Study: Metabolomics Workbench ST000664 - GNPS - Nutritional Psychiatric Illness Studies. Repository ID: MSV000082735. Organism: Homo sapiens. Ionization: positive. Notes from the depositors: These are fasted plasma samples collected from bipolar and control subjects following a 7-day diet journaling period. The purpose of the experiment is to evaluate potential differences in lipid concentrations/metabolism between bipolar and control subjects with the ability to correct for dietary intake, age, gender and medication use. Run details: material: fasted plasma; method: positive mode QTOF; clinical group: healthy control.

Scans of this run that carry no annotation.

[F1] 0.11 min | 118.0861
dominant	58.064
major	59.071

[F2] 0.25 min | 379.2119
dominant	214.941
major	149.015 256.949 258.949
minor	98.971 154.924 172.933 196.931 232.951 256.988 258.926 274.987 276.966 280.078 296.942 318.957 318.986
trace	71.082 101.055 113.127 274.971 275.000 318.969 336.995

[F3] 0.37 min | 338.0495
dominant	177.033 179.030
major	71.035 144.094
minor	73.031 88.059 90.058 232.028 256.052 280.079 283.024 285.025 321.186
trace	105.085 112.888 114.884 143.071 174.041 196.054 230.026 254.838 321.168

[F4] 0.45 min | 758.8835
dominant	316.921 480.926 578.904 758.884
major	218.941 300.947 398.919 496.900 562.932 660.900
minor	136.940 234.914 292.880 332.889 382.956 414.889 464.772 464.947 464.961 512.876 562.766 594.876
trace	284.978 480.762 562.906 660.824 660.943 698.812

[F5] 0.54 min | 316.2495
dominant	316.249
major	85.030
minor	256.962 257.175 263.231 281.246
trace	57.075 59.064 69.071 84.081 109.102 121.072 123.119 147.080 155.143 206.095 233.999 256.982 257.251 299.187

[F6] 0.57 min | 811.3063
dominant	425.136 435.315
major	376.259 434.311 436.318
minor	811.315
trace	393.289 414.226

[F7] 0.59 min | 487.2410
dominant	100.111 487.247
major	59.062 101.113 111.091 434.338 452.348
minor	83.083 390.984

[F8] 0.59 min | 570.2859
dominant	195.035 570.286
minor	116.968
trace	371.233

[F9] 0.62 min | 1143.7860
dominant	376.259 393.286 768.538
major	751.511 1143.789

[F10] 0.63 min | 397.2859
dominant	397.284
major	275.176 302.187 376.260 380.272
minor	150.028 208.144 209.134 218.130 292.202 293.184 358.249 379.276
trace	120.079 149.027 163.123 176.129 176.138 177.137 210.117 256.961 260.157 292.214 293.204 296.225 297.199 306.194 380.216

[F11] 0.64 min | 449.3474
dominant	449.349
major	74.099 376.261
minor	376.271 393.084
trace	59.063 195.039 432.313

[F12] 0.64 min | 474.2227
dominant	414.207
major	59.063 457.330
minor	88.077 311.275 331.133 393.320 432.225 439.329
trace	60.067 177.167 355.259 375.301 387.178 411.349
